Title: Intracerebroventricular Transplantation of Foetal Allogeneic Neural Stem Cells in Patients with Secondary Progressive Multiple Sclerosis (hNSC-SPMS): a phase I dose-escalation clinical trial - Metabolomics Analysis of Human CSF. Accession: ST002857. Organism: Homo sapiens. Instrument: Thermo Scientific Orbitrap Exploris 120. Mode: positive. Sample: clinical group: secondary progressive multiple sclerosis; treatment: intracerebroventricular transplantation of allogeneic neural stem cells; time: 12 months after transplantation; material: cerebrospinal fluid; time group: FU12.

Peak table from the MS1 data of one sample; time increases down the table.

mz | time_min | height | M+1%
166.991 | 3.98 | 6.1e4 | -
112.520 | 3.99 | 2.2e5 | -
113.517 | 3.99 | 1.6e5 | -
891.380 | 3.99 | 1.2e5 | -
786.983 | 3.99 | 1.1e5 | -
501.087 | 3.99 | 6.7e4 | -
123.955 | 3.99 | 6.1e4 | -
108.518 | 3.99 | 1.0e5 | -
891.245 | 3.99 | 8.0e4 | -
139.041 | 3.99 | 4.9e4 | -
94.003 | 4.00 | 9.4e4 | -
954.336 | 4.00 | 9.0e4 | -
835.605 | 4.00 | 7.9e4 | -
156.042 | 4.00 | 4.3e4 | -
112.520 | 4.00 | 2.4e5 | -
117.025 | 4.00 | 7.7e4 | -
746.154 | 4.01 | 4.5e4 | -
101.108 | 4.01 | 4.4e4 | -
145.035 | 4.01 | 2.7e5 | -
91.009 | 4.01 | 5.8e4 | -
102.553 | 4.01 | 4.4e4 | -
131.904 | 4.01 | 4.2e4 | -
903.453 | 4.01 | 7.5e4 | -
131.022 | 4.02 | 4.6e4 | -
271.917 | 4.02 | 4.4e4 | -
102.010 | 4.02 | 1.3e5 | -
785.808 | 4.03 | 1.2e5 | -
890.580 | 4.03 | 1.0e5 | -
955.121 | 4.03 | 9.8e4 | -
834.982 | 4.03 | 8.3e4 | -
834.856 | 4.03 | 7.6e4 | -
143.959 | 4.03 | 4.8e4 | -
153.993 | 4.03 | 4.3e4 | -
241.074 | 4.03 | 4.3e4 | -
213.983 | 4.04 | 4.5e4 | -
742.197 | 4.04 | 4.2e4 | -
112.520 | 4.04 | 2.1e5 | -
119.029 | 4.04 | 7.9e4 | -
98.016 | 4.04 | 6.7e4 | -
80.050 | 4.04 | 5.7e4 | -
101.012 | 4.04 | 4.1e4 | -
174.957 | 4.05 | 4.7e4 | -
903.223 | 4.05 | 3.9e4 | -
107.518 | 4.05 | 4.9e4 | -
120.026 | 4.05 | 4.3e4 | -
234.957 | 4.05 | 4.3e4 | -
248.059 | 4.05 | 4.3e4 | -
110.009 | 4.06 | 9.1e4 | -
147.970 | 4.06 | 4.5e4 | -
98.984 | 4.06 | 4.9e4 | -
82.022 | 4.07 | 4.8e4 | -
955.335 | 4.08 | 5.5e4 | -
93.004 | 4.08 | 1.9e5 | -
201.984 | 4.08 | 5.3e4 | -
576.106 | 4.08 | 4.8e4 | -
304.892 | 4.08 | 4.6e4 | -
430.089 | 4.09 | 4.1e4 | -
373.105 | 4.10 | 7.1e4 | -
340.285 | 4.10 | 4.7e4 | -
343.248 | 4.11 | 4.4e4 | -
333.047 | 4.12 | 4.5e4 | -
200.991 | 4.12 | 4.5e4 | -
173.989 | 4.12 | 7.1e4 | -
112.520 | 4.13 | 1.3e5 | -
159.006 | 4.13 | 3.9e4 | -
197.992 | 4.15 | 5.1e4 | -
172.996 | 4.15 | 4.1e4 | -
76.039 | 4.15 | 3.9e4 | -
276.897 | 4.16 | 5.7e4 | -
227.983 | 4.16 | 8.4e4 | -
119.029 | 4.17 | 5.0e4 | -
217.998 | 4.18 | 4.1e4 | -
112.520 | 4.19 | 1.0e5 | -
114.017 | 4.19 | 7.7e4 | -
110.542 | 4.19 | 7.8e4 | -
94.547 | 4.19 | 5.3e4 | -
183.988 | 4.20 | 6.7e4 | -
242.983 | 4.21 | 3.9e4 | -
112.520 | 4.22 | 9.9e4 | -
157.989 | 4.23 | 9.7e4 | -
373.104 | 4.23 | 6.9e4 | -
112.520 | 4.25 | 9.8e4 | -
114.017 | 4.29 | 5.4e4 | -
101.108 | 4.30 | 5.1e4 | -
155.994 | 4.32 | 4.2e4 | -
116.962 | 4.36 | 5.1e4 | -
112.021 | 4.37 | 4.1e4 | -
101.012 | 4.42 | 4.5e4 | -
90.009 | 4.46 | 1.4e5 | -
112.520 | 4.46 | 5.7e4 | -
234.947 | 4.52 | 4.2e4 | -
187.959 | 4.56 | 4.4e4 | -
112.520 | 4.63 | 4.6e4 | -
110.522 | 4.64 | 1.1e5 | -
110.522 | 4.66 | 9.8e4 | -
99.014 | 4.67 | 2.2e5 | -
187.960 | 4.74 | 5.0e4 | -
110.522 | 4.74 | 7.6e4 | -
99.014 | 4.75 | 2.1e5 | -
110.522 | 4.78 | 6.0e4 | -
99.014 | 4.78 | 2.1e5 | -
110.522 | 4.80 | 6.6e4 | -
90.009 | 4.83 | 1.2e5 | -
110.522 | 4.85 | 6.3e4 | -
99.014 | 4.86 | 1.8e5 | -
110.522 | 4.87 | 6.5e4 | -
99.014 | 4.88 | 2.1e5 | -
90.008 | 4.88 | 9.5e4 | -
90.008 | 4.89 | 7.9e4 | -
90.008 | 4.94 | 8.6e4 | -
110.522 | 4.96 | 4.7e4 | -
